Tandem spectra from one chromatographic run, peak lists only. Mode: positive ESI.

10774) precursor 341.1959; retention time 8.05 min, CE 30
mz:50.130 ab:80
mz:56.145 ab:77
mz:83.238 ab:89
mz:92.687 ab:89
mz:105.392 ab:87
mz:160.496 ab:100
mz:174.628 ab:81
mz:225.098 ab:84
mz:239.341 ab:79

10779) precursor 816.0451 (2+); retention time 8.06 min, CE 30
mz:184.073 ab:100

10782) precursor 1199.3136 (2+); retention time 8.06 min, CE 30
mz:184.073 ab:100
mz:508.013 ab:5
mz:524.315 ab:17
mz:605.459 ab:8
mz:606.445 ab:6
mz:643.465 ab:15
mz:644.479 ab:15
mz:826.535 ab:8
mz:1009.844 ab:6
mz:1464.756 ab:7

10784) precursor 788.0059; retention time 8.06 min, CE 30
mz:86.096 ab:19
mz:146.982 ab:56
mz:184.073 ab:15
mz:299.257 ab:6
mz:487.223 ab:4
mz:583.472 ab:13
mz:605.454 ab:100
mz:729.447 ab:32

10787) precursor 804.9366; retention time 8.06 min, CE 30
mz:184.073 ab:100

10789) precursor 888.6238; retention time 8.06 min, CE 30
mz:170.100 ab:17
mz:184.073 ab:100
mz:588.963 ab:17
mz:676.838 ab:18

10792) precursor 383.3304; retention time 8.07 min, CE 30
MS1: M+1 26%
mz:223.096 ab:22
mz:247.243 ab:26
mz:247.856 ab:25
mz:349.014 ab:23
mz:383.330 ab:100

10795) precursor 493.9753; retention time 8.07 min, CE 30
mz:53.472 ab:87
mz:79.689 ab:100
mz:140.619 ab:86
mz:484.622 ab:93
mz:490.045 ab:89

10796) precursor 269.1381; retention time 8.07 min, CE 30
mz:53.045 ab:81
mz:73.899 ab:69
mz:88.950 ab:84
mz:109.101 ab:100
mz:123.117 ab:83
mz:152.099 ab:75

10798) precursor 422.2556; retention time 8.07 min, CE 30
mz:66.829 ab:79
mz:78.443 ab:75
mz:99.569 ab:83
mz:184.754 ab:100
mz:227.732 ab:85

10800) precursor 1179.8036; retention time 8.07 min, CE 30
mz:146.982 ab:8
mz:184.073 ab:100
mz:185.076 ab:5
mz:374.160 ab:6
mz:524.316 ab:13
mz:533.482 ab:5
mz:605.451 ab:18
mz:606.465 ab:7
mz:729.438 ab:11
mz:788.524 ab:7

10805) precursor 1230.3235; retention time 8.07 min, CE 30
mz:152.808 ab:53
mz:184.073 ab:100
mz:223.628 ab:45

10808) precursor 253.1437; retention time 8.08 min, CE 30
mz:50.888 ab:100
mz:54.435 ab:84
mz:70.894 ab:85
mz:81.774 ab:93
mz:124.545 ab:86
mz:156.682 ab:85
mz:198.235 ab:88
mz:209.743 ab:77
mz:248.691 ab:81

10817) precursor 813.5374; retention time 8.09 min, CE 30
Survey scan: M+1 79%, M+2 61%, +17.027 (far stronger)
mz:102.055 ab:14
mz:114.987 ab:11
mz:184.073 ab:100
mz:452.160 ab:13
mz:522.101 ab:11
mz:524.310 ab:26
mz:597.490 ab:31

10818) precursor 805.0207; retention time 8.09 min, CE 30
mz:184.073 ab:100

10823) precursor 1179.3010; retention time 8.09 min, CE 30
mz:184.073 ab:100
mz:524.310 ab:13
mz:605.454 ab:11
mz:643.473 ab:5
mz:729.458 ab:6

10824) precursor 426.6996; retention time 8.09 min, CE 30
mz:64.638 ab:83
mz:65.022 ab:78
mz:168.736 ab:100
mz:179.515 ab:82
mz:185.118 ab:94
mz:250.084 ab:94
mz:266.374 ab:79

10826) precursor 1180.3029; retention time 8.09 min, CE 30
mz:146.982 ab:13
mz:184.073 ab:100
mz:485.029 ab:5
mz:524.309 ab:12
mz:525.315 ab:6
mz:605.455 ab:16
mz:606.460 ab:9
mz:643.467 ab:6
mz:644.472 ab:5
mz:729.447 ab:8
mz:766.555 ab:6
mz:788.518 ab:7
mz:974.991 ab:5

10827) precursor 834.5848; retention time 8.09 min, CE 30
mz:104.107 ab:9
mz:182.091 ab:10
mz:184.073 ab:100
mz:185.076 ab:42
mz:186.078 ab:28
mz:212.985 ab:8
mz:720.597 ab:8

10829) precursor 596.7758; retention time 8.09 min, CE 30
mz:123.116 ab:93
mz:138.922 ab:85
mz:202.109 ab:100
mz:322.744 ab:90
mz:366.792 ab:85
mz:570.215 ab:80

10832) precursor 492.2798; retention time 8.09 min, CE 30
mz:129.579 ab:96
mz:163.135 ab:90
mz:168.500 ab:93
mz:260.599 ab:85
mz:347.793 ab:100

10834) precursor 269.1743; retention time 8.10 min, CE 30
mz:60.223 ab:100

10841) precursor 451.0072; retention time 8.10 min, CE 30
mz:83.447 ab:89
mz:84.476 ab:100
mz:142.007 ab:99
mz:249.971 ab:87

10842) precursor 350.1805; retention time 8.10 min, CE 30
mz:62.403 ab:85
mz:74.662 ab:91
mz:89.018 ab:94
mz:171.453 ab:84
mz:309.879 ab:100

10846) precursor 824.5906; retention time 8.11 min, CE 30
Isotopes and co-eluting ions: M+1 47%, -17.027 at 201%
mz:184.073 ab:100
mz:766.543 ab:6

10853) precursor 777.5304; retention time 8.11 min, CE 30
mz:86.096 ab:10
mz:146.981 ab:19
mz:184.073 ab:100
mz:524.315 ab:4
mz:594.456 ab:13
mz:605.450 ab:12

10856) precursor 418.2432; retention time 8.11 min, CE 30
mz:67.190 ab:84
mz:70.994 ab:81
mz:126.713 ab:100
mz:140.724 ab:95
mz:253.805 ab:83

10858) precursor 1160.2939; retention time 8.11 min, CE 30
mz:126.071 ab:7
mz:126.943 ab:8
mz:146.983 ab:11
mz:159.849 ab:8
mz:184.073 ab:100
mz:349.077 ab:8
mz:524.316 ab:11
mz:605.458 ab:26
mz:788.519 ab:15

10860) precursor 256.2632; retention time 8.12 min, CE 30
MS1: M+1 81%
mz:54.351 ab:28
mz:57.019 ab:22
mz:67.498 ab:26
mz:84.191 ab:25
mz:186.693 ab:25
mz:199.914 ab:25
mz:256.263 ab:100

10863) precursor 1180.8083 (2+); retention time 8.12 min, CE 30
mz:184.073 ab:100
mz:212.586 ab:11
mz:337.634 ab:11
mz:524.312 ab:13
mz:773.957 ab:12
mz:783.476 ab:11
mz:788.529 ab:14
mz:1922.878 ab:12

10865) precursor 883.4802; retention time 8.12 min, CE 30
mz:184.073 ab:100
mz:300.017 ab:7
mz:301.013 ab:10
mz:373.451 ab:4
mz:524.313 ab:8
mz:633.678 ab:5
mz:766.532 ab:7

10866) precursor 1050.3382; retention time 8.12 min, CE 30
mz:123.118 ab:43
mz:124.158 ab:34
mz:184.170 ab:50
mz:202.108 ab:100
mz:216.123 ab:63
mz:285.183 ab:44
mz:590.466 ab:36
mz:768.482 ab:36
mz:950.147 ab:50

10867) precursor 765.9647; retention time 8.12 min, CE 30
mz:184.073 ab:100

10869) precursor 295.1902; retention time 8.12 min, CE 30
mz:130.789 ab:99
mz:221.485 ab:100

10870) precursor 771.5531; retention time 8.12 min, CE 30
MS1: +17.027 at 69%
mz:106.128 ab:7
mz:184.073 ab:100
mz:185.076 ab:31
mz:186.078 ab:31
mz:187.081 ab:13
mz:387.977 ab:7

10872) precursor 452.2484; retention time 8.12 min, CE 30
mz:51.685 ab:100
mz:54.801 ab:95
mz:142.073 ab:87

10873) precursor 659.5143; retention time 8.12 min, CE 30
mz:69.505 ab:90
mz:133.086 ab:95
mz:170.677 ab:86
mz:180.599 ab:94
mz:192.613 ab:98
mz:264.547 ab:83
mz:334.314 ab:95
mz:416.191 ab:100

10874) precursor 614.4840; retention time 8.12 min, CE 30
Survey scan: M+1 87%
mz:69.972 ab:30
mz:89.059 ab:96
mz:96.926 ab:33
mz:133.086 ab:100
mz:295.356 ab:34
mz:398.758 ab:39
mz:451.893 ab:34

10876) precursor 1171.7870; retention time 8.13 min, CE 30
mz:146.982 ab:48
mz:605.451 ab:100
mz:606.464 ab:58
mz:729.447 ab:31
mz:730.455 ab:24
mz:788.522 ab:45
mz:789.521 ab:36

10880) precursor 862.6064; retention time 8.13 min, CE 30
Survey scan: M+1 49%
mz:184.052 ab:4
mz:184.073 ab:100
mz:804.553 ab:5

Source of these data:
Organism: Caenorhabditis elegans
Instrument: Thermo Orbitrap ID-X Tribrid
Material: whole worms (day 1 adults)
Time: day 1 adult
Medium: NGM plates with OP50, 51 mM NaCl
Method: positive mode lipidomics, C18
Genotype: wild type
Sample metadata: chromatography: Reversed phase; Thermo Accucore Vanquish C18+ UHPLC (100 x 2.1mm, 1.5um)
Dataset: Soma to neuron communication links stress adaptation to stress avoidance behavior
